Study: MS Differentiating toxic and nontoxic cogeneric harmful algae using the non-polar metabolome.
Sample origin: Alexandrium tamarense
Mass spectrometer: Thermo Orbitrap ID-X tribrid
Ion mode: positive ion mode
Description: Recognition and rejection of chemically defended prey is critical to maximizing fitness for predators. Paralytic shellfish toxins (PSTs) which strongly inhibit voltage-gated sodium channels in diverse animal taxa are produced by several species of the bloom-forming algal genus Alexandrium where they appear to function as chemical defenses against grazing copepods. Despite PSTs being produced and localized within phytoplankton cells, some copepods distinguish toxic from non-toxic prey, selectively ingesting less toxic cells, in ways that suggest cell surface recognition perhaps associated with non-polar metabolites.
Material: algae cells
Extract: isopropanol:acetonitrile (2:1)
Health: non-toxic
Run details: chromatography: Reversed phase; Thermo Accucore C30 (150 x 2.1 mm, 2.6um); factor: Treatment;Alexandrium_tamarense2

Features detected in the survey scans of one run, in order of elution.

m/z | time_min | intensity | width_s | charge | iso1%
151.035 | 0.74 | 4.1e6 | 3 | 1 | 8
170.066 | 0.74 | 3.4e6 | 3 | 1 | 9
252.144 | 0.74 | 2.9e6 | 4 | 1 | 11
223.989 | 0.74 | 2.2e6 | 3 | 1 | 26
242.000 | 0.74 | 1.6e6 | 3 | 1 | 7
179.074 | 0.74 | 1.6e6 | 6 | 1 | 10
166.086 | 0.74 | 1.3e6 | 2 | 1 | 10
284.047 | 0.74 | 1.2e6 | 3 | 1 | 28
254.987 | 0.74 | 1.1e6 | 3 | - | -
265.016 | 0.74 | 1.1e6 | 3 | 1 | 20
176.128 | 0.74 | 6.9e5 | 4 | - | -
152.036 | 0.74 | 6.8e5 | 3 | - | -
245.113 | 0.75 | 3.7e6 | 4 | 1 | 11
227.139 | 0.75 | 2.0e6 | 4 | 1 | 12
202.180 | 0.75 | 1.6e6 | 4 | 1 | 11
274.018 | 0.75 | 1.0e6 | 3 | 1 | 31
231.971 | 0.75 | 7.9e5 | 3 | - | -
152.071 | 0.75 | 7.1e5 | 4 | - | -
190.056 | 0.75 | 6.8e5 | 3 | - | -
193.089 | 0.75 | 6.7e5 | 3 | - | -
265.986 | 0.75 | 6.4e5 | 2 | - | -
246.955 | 0.75 | 6.3e5 | 2 | - | -
263.989 | 0.75 | 6.2e5 | 2 | - | -
174.149 | 0.75 | 1.2e6 | 4 | 1 | 11
166.086 | 0.75 | 1.2e6 | 2 | 1 | 12
194.118 | 0.75 | 8.6e5 | 3 | - | -
828.516 | 0.75 | 8.4e5 | 4 | 1 | 42
569.314 | 0.75 | 7.6e5 | 3 | 1 | 23
658.411 | 0.75 | 7.1e5 | 4 | 2 | 63
614.385 | 0.75 | 6.6e5 | 4 | - | -
349.183 | 0.76 | 4.1e6 | 3 | 1 | 13
393.209 | 0.76 | 3.8e6 | 3 | 1 | 19
696.438 | 0.76 | 2.5e6 | 4 | 1 | 30
305.157 | 0.76 | 1.9e6 | 3 | - | -
184.032 | 0.76 | 1.9e6 | 3 | - | -
437.236 | 0.76 | 1.8e6 | 3 | 1 | 22
784.490 | 0.76 | 1.2e6 | 4 | 1 | 38
481.262 | 0.76 | 1.0e6 | 3 | 1 | 35
525.288 | 0.76 | 7.9e5 | 3 | - | -
467.301 | 0.76 | 7.5e5 | 4 | 2 | 35
533.340 | 0.76 | 6.3e5 | 4 | - | -
511.327 | 0.76 | 6.3e5 | 4 | - | -
489.314 | 0.76 | 6.2e5 | 4 | 2 | 56
652.411 | 0.77 | 4.2e6 | 3 | 1 | 27
227.057 | 0.77 | 4.0e6 | 2 | - | -
213.091 | 0.77 | 2.7e6 | 5 | - | -
153.034 | 0.77 | 2.7e6 | 3 | 1 | 14
171.044 | 0.77 | 2.5e6 | 4 | 1 | 14
260.113 | 0.77 | 2.3e6 | 4 | 1 | 10
740.464 | 0.77 | 1.8e6 | 4 | 1 | 32
409.183 | 0.77 | 1.4e6 | 3 | 1 | 17
341.037 | 0.77 | 1.4e6 | 2 | - | -
365.157 | 0.77 | 1.3e6 | 3 | - | -
329.134 | 0.77 | 1.3e6 | 6 | - | -
415.254 | 0.77 | 1.2e6 | 3 | 1 | 17
308.041 | 0.77 | 8.6e5 | 3 | - | -
195.061 | 0.77 | 8.5e5 | 4 | - | -
916.569 | 0.77 | 7.8e5 | 4 | 1 | 45
261.131 | 0.77 | 6.9e5 | 3 | - | -
166.065 | 0.77 | 6.4e5 | 4 | - | -
371.228 | 0.78 | 4.6e6 | 3 | 1 | 16
351.066 | 0.78 | 3.7e6 | 2 | 1 | 22
300.202 | 0.78 | 3.2e6 | 3 | 1 | 10
332.129 | 0.78 | 2.9e6 | 3 | 1 | 16
239.149 | 0.78 | 1.7e6 | 3 | - | -
372.259 | 0.78 | 1.0e6 | 3 | - | -
416.285 | 0.78 | 8.6e5 | 3 | - | -
701.494 | 0.78 | 7.7e5 | 3 | 1 | 47
321.137 | 0.78 | 7.7e5 | 2 | - | -
267.014 | 0.78 | 6.5e5 | 4 | - | -
453.845 | 0.79 | 2.6e6 | 4 | - | -
905.679 | 0.79 | 9.6e5 | 3 | 1 | 47
340.259 | 0.79 | 9.4e5 | 3 | - | -
724.570 | 0.79 | 9.0e5 | 3 | - | -
276.108 | 0.79 | 8.8e5 | 3 | - | -
696.538 | 0.79 | 8.0e5 | 3 | 1 | 34
258.097 | 0.79 | 7.3e5 | 3 | - | -
304.175 | 0.80 | 2.3e6 | 4 | 1 | 17
227.175 | 0.80 | 2.2e6 | 3 | - | -
216.123 | 0.80 | 1.3e6 | 3 | - | -
287.149 | 0.80 | 9.6e5 | 4 | - | -
273.133 | 0.80 | 7.3e5 | 4 | - | -
308.186 | 0.80 | 7.0e5 | 3 | - | -
256.082 | 0.80 | 6.5e5 | 4 | - | -
314.196 | 0.81 | 2.3e6 | 5 | 1 | 17
348.202 | 0.81 | 1.8e6 | 6 | - | -
230.139 | 0.81 | 1.8e6 | 3 | - | -
260.149 | 0.81 | 1.8e6 | 3 | - | -
213.112 | 0.81 | 1.6e6 | 3 | - | -
362.181 | 0.81 | 9.8e5 | 5 | - | -
237.112 | 0.81 | 7.9e5 | 5 | - | -
195.102 | 0.81 | 7.1e5 | 4 | - | -
243.123 | 0.81 | 6.8e5 | 4 | - | -
318.155 | 0.81 | 6.8e5 | 4 | - | -
315.144 | 0.81 | 6.5e5 | 4 | - | -
177.091 | 0.81 | 6.2e5 | 3 | - | -
272.149 | 0.82 | 3.8e6 | 4 | 1 | 20
255.123 | 0.82 | 3.1e6 | 3 | 1 | 16
288.181 | 0.82 | 2.9e6 | 5 | 1 | 19
269.138 | 0.82 | 2.7e6 | 4 | 1 | 13
